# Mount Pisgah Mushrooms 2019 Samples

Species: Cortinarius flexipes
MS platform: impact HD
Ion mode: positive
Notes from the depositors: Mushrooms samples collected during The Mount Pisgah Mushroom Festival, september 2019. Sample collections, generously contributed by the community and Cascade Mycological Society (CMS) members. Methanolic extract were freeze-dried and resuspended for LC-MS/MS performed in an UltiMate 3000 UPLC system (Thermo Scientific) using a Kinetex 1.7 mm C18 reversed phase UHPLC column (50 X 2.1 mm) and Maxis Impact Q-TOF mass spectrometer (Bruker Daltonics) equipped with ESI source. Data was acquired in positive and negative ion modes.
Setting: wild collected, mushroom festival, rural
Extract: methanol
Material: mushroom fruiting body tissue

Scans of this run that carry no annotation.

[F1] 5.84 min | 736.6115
-----
236.1335 / 15
456.3629 / 7
457.3667 / 3
474.3747 / 49
475.3809 / 12
478.3519 / 3
480.3643 / 3
496.3617 / 8
497.3634 / 4
498.3749 / 12
499.3771 / 4
599.5051 / 3
733.4811 / 3
734.5952 / 56
736.6111 / 100
-----

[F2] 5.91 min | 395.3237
-----
69.0382 / 29
83.0558 / 31
109.0755 / 26
157.0797 / 98
159.0962 / 32
169.0819 / 34
183.0983 / 44
185.1122 / 26
195.0981 / 36
196.1044 / 26
197.1146 / 43
199.1308 / 36
207.0995 / 28
209.1145 / 69
211.1305 / 74
223.1322 / 54
235.1331 / 61
249.1485 / 100
250.1564 / 80
251.1644 / 97
253.1796 / 34
375.2957 / 84
-----

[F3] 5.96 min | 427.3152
-----
95.0568 / 49
109.0751 / 43
121.0758 / 44
145.0779 / 75
159.0946 / 59
171.0973 / 43
173.0763 / 44
185.1147 / 53
189.0733 / 59
197.1123 / 45
237.1467 / 47
239.1632 / 44
241.1431 / 43
265.1468 / 45
267.1604 / 59
285.1717 / 92
321.2116 / 46
339.2221 / 49
391.2929 / 82
409.3037 / 100
410.3066 / 43
427.3115 / 80
-----

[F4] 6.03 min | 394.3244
-----
86.0669 / 48
109.0742 / 10
132.0775 / 31
145.0796 / 9
157.0798 / 23
169.0808 / 10
183.0974 / 16
197.1147 / 15
199.1312 / 10
209.1158 / 15
211.1307 / 22
223.1329 / 14
225.1467 / 17
235.1326 / 17
239.1638 / 10
249.1490 / 49
250.1550 / 34
251.1645 / 16
268.1686 / 9
375.2964 / 100
376.3008 / 36
392.3220 / 22
-----

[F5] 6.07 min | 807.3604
-----
135.0177 / 40
247.0797 / 100
248.0822 / 13
359.1378 / 100
360.1415 / 21
471.1953 / 48
472.1988 / 15
583.2509 / 21
584.2527 / 7
695.3035 / 13
696.3107 / 6
807.3592 / 42
-----

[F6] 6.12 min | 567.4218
-----
109.0756 / 1
124.0166 / 1
125.0690 / 1
132.0768 / 1
133.0767 / 1
139.0874 / 1
159.0957 / 1
177.0361 / 1
215.1255 / 1
238.0995 / 1
282.2683 / 1
313.2642 / 1
389.2321 / 1
468.3708 / 1
564.3283 / 1
564.4124 / 1
565.2701 / 1
565.3633 / 5
565.4392 / 12
567.4208 / 100
-----

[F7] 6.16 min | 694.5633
-----
148.0748 / 25
158.0599 / 52
176.0708 / 21
194.0840 / 91
263.2241 / 13
313.2637 / 14
337.2644 / 15
340.2742 / 48
341.2794 / 19
364.2763 / 100
365.2797 / 33
414.3138 / 20
432.3270 / 99
433.3289 / 14
456.3258 / 41
575.5018 / 21
597.4883 / 16
599.5018 / 96
600.5042 / 22
691.4575 / 21
691.4930 / 24
694.5624 / 70
-----

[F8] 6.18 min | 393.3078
-----
157.0795 / 32
195.0979 / 30
197.1136 / 37
209.1152 / 94
211.1303 / 42
213.1102 / 22
215.1262 / 22
221.1159 / 42
223.1320 / 66
224.1356 / 22
227.1252 / 100
228.1290 / 18
229.1396 / 18
239.1286 / 27
241.1434 / 61
249.1490 / 60
250.1539 / 17
251.1625 / 43
263.1653 / 22
267.1605 / 86
305.2162 / 31
375.2966 / 64
-----

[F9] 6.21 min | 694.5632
-----
148.0741 / 26
158.0593 / 53
176.0716 / 29
194.0838 / 88
263.2227 / 22
337.2622 / 38
340.2742 / 70
364.2756 / 81
365.2795 / 24
432.3289 / 93
433.3324 / 33
438.3138 / 16
456.3270 / 45
457.3307 / 19
575.5000 / 23
597.4840 / 18
599.5032 / 78
600.5053 / 19
691.4294 / 19
691.5006 / 100
692.5025 / 56
694.5627 / 80
-----

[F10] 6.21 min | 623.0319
-----
191.1613 / 5
289.9300 / 4
331.9452 / 9
333.9413 / 4
351.9507 / 7
393.9650 / 11
395.9608 / 5
413.9719 / 9
415.9665 / 8
455.9818 / 11
457.9734 / 5
475.9875 / 15
477.9860 / 25
540.0038 / 76
541.0076 / 10
558.0145 / 28
559.0187 / 4
621.2686 / 7
621.4460 / 7
623.0317 / 100
-----

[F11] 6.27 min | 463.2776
-----
355.2155 / 37
356.2187 / 9
373.2276 / 2
463.2773 / 100
-----

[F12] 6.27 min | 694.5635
-----
102.0275 / 18
148.0741 / 20
158.0595 / 61
176.0730 / 26
194.0840 / 84
263.2224 / 14
309.2706 / 13
337.2658 / 27
340.2760 / 58
364.2768 / 100
365.2798 / 19
414.3120 / 14
432.3274 / 72
433.3320 / 30
438.3146 / 15
456.3266 / 43
457.3306 / 13
575.5040 / 20
599.5027 / 76
600.5081 / 30
691.4894 / 16
694.5626 / 57
-----

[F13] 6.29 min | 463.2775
-----
95.0564 / 2
145.0787 / 2
355.2153 / 37
356.2220 / 7
357.2241 / 2
461.3075 / 2
461.3541 / 2
463.2777 / 100
-----

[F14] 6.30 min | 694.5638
-----
148.0739 / 21
158.0598 / 68
176.0722 / 24
194.0838 / 100
315.2206 / 44
337.2642 / 24
340.2759 / 72
341.2793 / 20
364.2753 / 96
365.2791 / 28
414.3148 / 18
432.3261 / 98
433.3303 / 27
438.3147 / 15
456.3288 / 48
457.3296 / 15
575.5016 / 22
599.5012 / 41
600.5025 / 13
691.4531 / 17
691.4945 / 14
694.5629 / 79
-----

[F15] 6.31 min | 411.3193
-----
145.0783 / 5
147.0580 / 4
173.0759 / 100
174.0795 / 14
175.0915 / 24
187.0925 / 5
191.0878 / 94
192.0914 / 14
213.1100 / 7
215.1256 / 7
393.3079 / 18
394.3111 / 6
411.3185 / 9
-----

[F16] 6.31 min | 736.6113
-----
144.0790 / 2
236.1334 / 14
456.3646 / 7
474.3750 / 44
475.3788 / 13
476.3803 / 2
480.3659 / 4
496.3589 / 2
498.3754 / 13
499.3799 / 4
734.5956 / 20
736.6109 / 100
-----

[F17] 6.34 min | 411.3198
-----
145.0782 / 6
147.0583 / 4
158.0508 / 5
173.0757 / 100
174.0794 / 13
175.0911 / 21
187.0928 / 4
191.0878 / 83
192.0921 / 11
213.1106 / 7
215.1257 / 5
393.3082 / 14
394.3124 / 4
411.3202 / 7
-----

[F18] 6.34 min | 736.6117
-----
144.0787 / 2
236.1337 / 13
456.3642 / 6
457.3672 / 2
474.3752 / 39
475.3774 / 12
476.3808 / 2
480.3653 / 4
496.3591 / 3
498.3758 / 12
499.3791 / 5
734.5954 / 18
736.6110 / 100
-----

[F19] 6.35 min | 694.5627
-----
148.0741 / 23
158.0592 / 53
176.0714 / 18
194.0846 / 83
263.2249 / 15
313.2647 / 11
337.2644 / 22
340.2750 / 62
364.2763 / 100
365.2783 / 30
414.3153 / 16
432.3263 / 86
433.3288 / 25
438.3158 / 13
456.3270 / 47
457.3327 / 16
575.5012 / 21
597.4814 / 12
599.5021 / 62
600.5038 / 16
691.4993 / 16
694.5655 / 65
-----

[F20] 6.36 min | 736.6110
-----
144.0791 / 2
236.1339 / 17
456.3640 / 6
474.3750 / 47
475.3779 / 14
476.3820 / 2
480.3649 / 4
496.3592 / 2
498.3755 / 15
499.3785 / 5
734.5950 / 16
736.6108 / 100
-----

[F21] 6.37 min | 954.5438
-----
179.0842 / 3
222.1066 / 3
287.0827 / 2
291.1467 / 1
375.2103 / 1
405.2198 / 1
513.3171 / 15
514.3182 / 4
515.3186 / 1
544.3342 / 12
545.3364 / 4
546.3415 / 1
638.3488 / 4
639.3516 / 2
808.4474 / 22
809.4474 / 11
810.4539 / 4
811.4494 / 1
954.5438 / 100
-----

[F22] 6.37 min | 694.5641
-----
148.0730 / 16
158.0590 / 51
176.0712 / 23
194.0843 / 92
263.2237 / 10
313.2612 / 12
337.2634 / 21
340.2757 / 68
341.2809 / 15
364.2777 / 100
365.2791 / 25
414.3154 / 12
432.3261 / 84
433.3290 / 22
438.3156 / 17
456.3264 / 46
457.3279 / 18
575.5037 / 20
599.5015 / 60
600.5062 / 19
691.5029 / 11
694.5625 / 64
-----

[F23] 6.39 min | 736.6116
-----
144.0788 / 2
236.1336 / 14
237.1367 / 2
456.3627 / 6
457.3675 / 2
474.3750 / 40
475.3785 / 13
476.3830 / 2
480.3649 / 4
496.3585 / 2
498.3754 / 14
499.3784 / 5
734.5943 / 12
736.6108 / 100
-----

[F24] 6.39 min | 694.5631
-----
102.0278 / 13
148.0743 / 17
158.0596 / 66
176.0710 / 21
194.0840 / 81
313.2628 / 12
337.2641 / 22
340.2751 / 64
341.2781 / 16
364.2761 / 100
365.2794 / 35
414.3148 / 14
432.3260 / 93
433.3304 / 29
438.3187 / 12
456.3252 / 52
457.3286 / 13
575.5029 / 18
576.5065 / 12
599.5012 / 58
600.5018 / 15
694.5634 / 64
-----

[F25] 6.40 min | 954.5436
-----
135.0918 / 9
217.1783 / 8
253.1836 / 10
261.0935 / 8
277.1282 / 9
301.2052 / 9
337.2623 / 9
495.3201 / 9
513.3154 / 16
514.3176 / 14
544.3362 / 24
545.3369 / 12
575.5110 / 16
576.5051 / 17
641.4083 / 10
808.4444 / 22
809.4532 / 20
950.6420 / 12
951.6559 / 22
952.6295 / 16
952.6967 / 11
954.5436 / 100
-----

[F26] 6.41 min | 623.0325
-----
191.1599 / 5
289.9286 / 4
331.9445 / 9
333.9368 / 4
351.9488 / 7
352.9353 / 4
393.9651 / 16
395.9622 / 5
413.9723 / 9
415.9692 / 9
416.9514 / 5
455.9836 / 18
457.9841 / 5
475.9895 / 13
477.9851 / 27
478.9890 / 4
540.0027 / 79
541.0091 / 6
545.2505 / 5
558.0125 / 25
621.4357 / 8
623.0317 / 100
-----

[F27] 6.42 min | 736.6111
-----
144.0788 / 3
236.1343 / 15
456.3635 / 6
457.3648 / 2
474.3750 / 43
475.3780 / 12
476.3794 / 2
480.3634 / 5
481.3677 / 2
498.3752 / 13
499.3784 / 5
734.5944 / 11
736.6104 / 100
-----

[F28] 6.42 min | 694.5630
-----
102.0278 / 10
148.0740 / 20
158.0591 / 57
176.0718 / 23
194.0842 / 72
263.2214 / 9
313.2635 / 12
337.2652 / 25
340.2752 / 71
341.2763 / 15
364.2774 / 100
365.2799 / 29
414.3161 / 14
432.3263 / 92
433.3298 / 23
438.3140 / 9
456.3278 / 47
457.3293 / 17
575.5019 / 21
599.5022 / 37
600.5071 / 15
694.5643 / 65
-----

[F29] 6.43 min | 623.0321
-----
191.1593 / 4
289.9309 / 5
331.9422 / 6
351.9469 / 6
393.9630 / 14
413.9671 / 9
415.9666 / 8
455.9805 / 17
457.9779 / 4
475.9894 / 16
477.9839 / 23
478.9831 / 4
540.0035 / 82
541.0102 / 8
545.2564 / 15
546.2525 / 4
558.0148 / 23
573.2454 / 5
605.2756 / 14
606.2793 / 5
621.4453 / 9
623.0314 / 100
-----

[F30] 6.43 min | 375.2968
-----
157.0792 / 23
181.0836 / 6
183.0967 / 10
193.0823 / 8
195.0986 / 21
197.1138 / 16
207.1001 / 10
208.1063 / 15
209.1154 / 28
210.1205 / 8
211.1305 / 16
221.1144 / 11
222.1244 / 9
223.1318 / 20
234.1243 / 13
235.1323 / 48
236.1384 / 13
249.1491 / 65
250.1563 / 62
251.1629 / 46
252.1666 / 9
375.2959 / 100
-----

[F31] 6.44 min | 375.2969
-----
157.0796 / 33
158.0837 / 9
194.0900 / 9
195.0983 / 28
197.1142 / 13
207.1000 / 9
208.1061 / 16
209.1146 / 34
210.1205 / 9
211.1302 / 21
221.1159 / 15
222.1240 / 9
223.1315 / 32
234.1246 / 16
235.1329 / 50
236.1377 / 13
237.1473 / 7
249.1497 / 76
250.1561 / 70
251.1633 / 46
252.1680 / 8
375.2961 / 100
-----

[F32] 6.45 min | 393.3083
-----
69.0379 / 12
157.0792 / 56
175.0917 / 13
183.0972 / 11
195.0983 / 42
197.1139 / 18
207.0983 / 21
208.1063 / 23
209.1149 / 46
210.1207 / 12
211.1302 / 22
221.1158 / 21
223.1306 / 36
234.1248 / 20
235.1318 / 62
236.1368 / 16
249.1491 / 100
250.1555 / 85
251.1638 / 61
267.1611 / 11
375.2965 / 85
376.3003 / 22
-----

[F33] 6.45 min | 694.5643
-----
102.0274 / 12
148.0735 / 21
158.0598 / 65
176.0713 / 21
194.0841 / 86
263.2230 / 12
313.2617 / 12
337.2647 / 15
340.2754 / 73
341.2797 / 16
364.2762 / 100
365.2798 / 33
414.3153 / 13
432.3270 / 77
433.3312 / 25
438.3150 / 13
456.3283 / 48
457.3298 / 14
575.5027 / 16
599.5035 / 38
600.5060 / 11
694.5619 / 67
-----

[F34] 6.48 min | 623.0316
-----
191.1598 / 7
289.9285 / 4
291.9247 / 4
331.9450 / 5
351.9484 / 6
353.9458 / 5
373.9586 / 6
393.9645 / 19
413.9714 / 8
415.9670 / 12
455.9839 / 16
475.9906 / 17
477.9866 / 33
540.0042 / 84
541.0048 / 9
558.0167 / 22
621.4473 / 6
623.0318 / 100
-----

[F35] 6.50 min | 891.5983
-----
86.0684 / 2
121.0382 / 1
146.9599 / 2
151.0899 / 1
184.0528 / 6
185.0567 / 2
197.0609 / 4
275.2214 / 2
283.0071 / 4
546.4841 / 2
575.5062 / 3
576.5111 / 1
577.5084 / 1
597.4839 / 4
598.4910 / 2
599.5100 / 2
637.4818 / 2
709.6151 / 1
888.5790 / 3
888.6656 / 2
889.6117 / 5
891.5988 / 100
-----

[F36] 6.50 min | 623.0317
-----
269.9252 / 4
331.9450 / 9
351.9519 / 7
393.9653 / 12
413.9711 / 11
415.9658 / 12
455.9824 / 13
457.9788 / 6
475.9898 / 17
477.9857 / 38
540.0052 / 82
541.0079 / 4
558.0171 / 27
621.4401 / 6
623.0309 / 100
-----

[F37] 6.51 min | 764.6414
-----
184.0525 / 5
236.1343 / 20
237.1380 / 4
480.3616 / 6
482.3806 / 5
498.3738 / 22
499.3791 / 10
500.3917 / 29
501.3960 / 8
502.4057 / 21
503.4109 / 8
576.5045 / 21
577.5032 / 6
674.5408 / 6
761.4786 / 5
761.6123 / 21
762.6256 / 100
764.6410 / 78
-----

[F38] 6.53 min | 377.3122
-----
69.0386 / 5
107.0582 / 9
121.0756 / 6
142.0540 / 10
149.1096 / 11
157.0793 / 100
158.0834 / 10
159.0955 / 56
160.0991 / 9
171.0964 / 10
183.0978 / 6
197.1129 / 7
199.1275 / 6
211.1311 / 6
225.1481 / 7
235.1318 / 7
249.1481 / 9
250.1549 / 6
251.1648 / 7
252.1704 / 5
375.2972 / 19
377.3111 / 57
-----

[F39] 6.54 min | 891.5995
-----
146.9606 / 1
184.0545 / 7
283.0050 / 1
393.3056 / 2
433.2933 / 1
437.1863 / 2
451.3112 / 4
461.3201 / 3
463.2725 / 4
463.3412 / 2
464.3044 / 1
465.3289 / 22
466.3319 / 7
467.2890 / 9
468.2868 / 2
575.5097 / 2
597.4864 / 2
879.5204 / 2
888.5573 / 3
888.6149 / 2
889.6152 / 6
891.5972 / 100
-----

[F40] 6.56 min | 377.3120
-----
107.0591 / 5
121.0752 / 5
142.0548 / 9
149.1102 / 9
155.0639 / 5
157.0792 / 100
158.0823 / 16
159.0950 / 66
160.0984 / 8
171.0957 / 9
183.0967 / 7
197.1138 / 8
209.1161 / 4
211.1316 / 5
225.1477 / 4
237.1488 / 4
249.1477 / 5
251.1648 / 7
252.1712 / 7
253.1802 / 7
375.2958 / 11
377.3116 / 80
-----

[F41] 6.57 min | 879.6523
-----
377.3120 / 12
378.3157 / 16
379.3194 / 4
451.3130 / 100
452.3159 / 30
453.3206 / 6
469.3250 / 8
-----

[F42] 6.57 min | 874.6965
-----
184.0535 / 4
191.0878 / 4
377.3125 / 100
378.3159 / 31
379.3190 / 5
393.3080 / 6
395.3229 / 12
429.3289 / 7
451.3134 / 42
452.3172 / 5
-----

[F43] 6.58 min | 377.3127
-----
95.0573 / 5
107.0585 / 7
142.0549 / 8
149.1102 / 12
157.0798 / 100
158.0830 / 15
159.0952 / 55
160.0988 / 7
171.0963 / 8
197.1128 / 6
211.1310 / 5
237.1491 / 4
249.1503 / 5
251.1634 / 5
252.1716 / 5
253.1796 / 5
375.2959 / 6
377.3125 / 66
-----

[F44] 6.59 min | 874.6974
-----
184.0539 / 25
191.0891 / 5
377.3124 / 100
378.3154 / 29
393.3078 / 5
395.3238 / 9
429.3299 / 5
451.3146 / 61
452.3174 / 10
469.3263 / 4
575.5023 / 8
-----

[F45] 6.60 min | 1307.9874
-----
451.3129 / 100
452.3158 / 31
453.3196 / 5
469.3229 / 16
-----

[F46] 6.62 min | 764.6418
-----
236.1335 / 17
480.3681 / 7
482.3817 / 4
498.3765 / 22
499.3768 / 9
500.3917 / 29
501.3985 / 6
502.4063 / 25
503.4117 / 9
576.5058 / 13
673.5334 / 5
674.5359 / 9
761.6075 / 16
762.6259 / 100
764.6407 / 81
-----

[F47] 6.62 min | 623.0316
-----
290.9188 / 6
291.9280 / 4
331.9423 / 5
351.9500 / 6
353.9445 / 4
393.9646 / 18
413.9716 / 12
415.9661 / 11
455.9826 / 18
457.9767 / 4
475.9893 / 16
477.9859 / 30
540.0037 / 81
541.0048 / 8
558.0140 / 18
559.0176 / 4
621.4330 / 5
623.0311 / 100
-----

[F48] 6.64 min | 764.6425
-----
236.1328 / 18
480.3646 / 8
482.3811 / 4
498.3749 / 24
499.3794 / 5
500.3920 / 28
501.3982 / 6
502.4069 / 25
503.4068 / 6
576.5049 / 9
577.5109 / 4
673.5380 / 7
674.5371 / 15
761.6060 / 18
762.6274 / 100
764.6400 / 95
-----

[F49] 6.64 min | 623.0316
-----
269.9215 / 5
289.9314 / 5
331.9447 / 11
351.9471 / 7
373.9510 / 4
393.9624 / 20
413.9701 / 10
415.9658 / 13
455.9818 / 15
457.9813 / 6
475.9912 / 18
477.9858 / 28
540.0045 / 88
541.0056 / 7
558.0154 / 25
559.0190 / 5
621.4378 / 6
623.0317 / 100
-----

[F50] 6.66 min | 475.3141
-----
321.1726 / 100
322.1762 / 16
337.2628 / 4
339.1826 / 38
340.1869 / 10
461.1982 / 5
473.3895 / 6
-----

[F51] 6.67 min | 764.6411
-----
236.1335 / 13
480.3629 / 8
482.3777 / 4
484.3973 / 5
498.3767 / 23
499.3818 / 9
500.3904 / 26
501.3933 / 9
502.4072 / 32
503.4081 / 8
576.5023 / 15
577.5092 / 4
673.5429 / 5
674.5347 / 6
761.6119 / 13
762.6270 / 100
764.6407 / 92
-----

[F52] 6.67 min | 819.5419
-----
239.2207 / 6
575.5023 / 100
576.5048 / 42
577.5093 / 11
-----

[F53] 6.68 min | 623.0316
-----
289.9302 / 6
331.9449 / 7
351.9533 / 4
353.9499 / 4
393.9622 / 16
395.9552 / 4
413.9728 / 10
415.9662 / 9
455.9846 / 11
457.9762 / 5
475.9892 / 15
477.9839 / 25
540.0052 / 77
541.0012 / 8
558.0164 / 24
620.4128 / 5
620.4553 / 6
621.4683 / 10
623.0319 / 100
-----

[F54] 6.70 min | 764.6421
-----
236.1345 / 15
480.3665 / 5
498.3765 / 24
499.3770 / 7
500.3916 / 25
501.3933 / 9
502.4066 / 31
503.4077 / 7
576.5037 / 13
673.5336 / 4
674.5370 / 6
761.6055 / 12
762.6254 / 100
764.6396 / 96
-----

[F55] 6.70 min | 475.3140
-----
86.0736 / 28
119.0577 / 32
123.0148 / 43
125.0713 / 29
217.0674 / 30
255.1062 / 28
279.1445 / 36
321.1706 / 100
337.2669 / 74
339.1890 / 35
341.1923 / 32
363.1668 / 29
417.3632 / 70
418.3573 / 41
459.1901 / 41
461.1969 / 49
473.3075 / 96
473.3922 / 63
475.3128 / 67
-----

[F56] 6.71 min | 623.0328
-----
289.9282 / 5
331.9457 / 7
351.9494 / 9
352.9353 / 4
393.9621 / 16
411.9729 / 4
413.9691 / 11
415.9668 / 11
455.9850 / 16
457.9790 / 7
475.9881 / 20
477.9840 / 31
540.0041 / 89
541.0028 / 8
558.0139 / 27
621.4707 / 52
623.0314 / 100
-----

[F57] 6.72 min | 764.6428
-----
236.1341 / 17
480.3601 / 7
484.3964 / 6
498.3766 / 27
499.3789 / 8
500.3902 / 23
501.3957 / 9
502.4076 / 31
503.4080 / 9
576.5044 / 13
577.5045 / 4
674.5363 / 5
761.6120 / 13
762.6265 / 100
764.6414 / 100
-----

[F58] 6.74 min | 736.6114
-----
144.0790 / 2
236.1341 / 14
237.1376 / 2
456.3633 / 6
457.3677 / 2
474.3752 / 37
475.3785 / 11
476.3811 / 2
480.3645 / 4
498.3756 / 15
499.3782 / 5
500.3865 / 1
736.6107 / 100
-----

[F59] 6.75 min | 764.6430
-----
236.1344 / 16
480.3624 / 6
482.3801 / 5
484.3961 / 5
498.3758 / 22
499.3791 / 10
500.3905 / 25
501.3945 / 8
502.4057 / 30
503.4107 / 9
576.5052 / 14
674.5344 / 4
761.6089 / 14
762.6266 / 96
764.6422 / 100
-----

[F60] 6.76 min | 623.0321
-----
289.9299 / 7
331.9394 / 5
351.9538 / 8
353.9469 / 7
391.9715 / 4
393.9629 / 18
395.9615 / 4
413.9697 / 8
415.9655 / 13
455.9797 / 14
457.9737 / 4
475.9896 / 18
477.9865 / 25
494.0002 / 4
540.0038 / 83
541.0067 / 7
558.0152 / 23
621.4526 / 7
623.0303 / 100
-----

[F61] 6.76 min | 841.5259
-----
184.0544 / 12
267.0099 / 100
268.0128 / 7
575.5025 / 16
576.5082 / 9
597.4827 / 7
839.5648 / 5
841.5248 / 28
-----

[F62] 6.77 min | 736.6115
-----
144.0787 / 2
236.1338 / 14
237.1368 / 2
456.3640 / 6
457.3672 / 2
474.3747 / 38
475.3782 / 11
476.3810 / 2
480.3652 / 5
498.3755 / 15
499.3798 / 4
736.6107 / 100
-----

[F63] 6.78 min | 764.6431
-----
144.0793 / 5
236.1340 / 20
480.3631 / 6
498.3767 / 22
499.3785 / 8
500.3907 / 26
501.3934 / 8
502.4077 / 34
503.4098 / 9
576.5042 / 13
674.5316 / 6
761.6090 / 14
762.6268 / 98
764.6409 / 100
-----
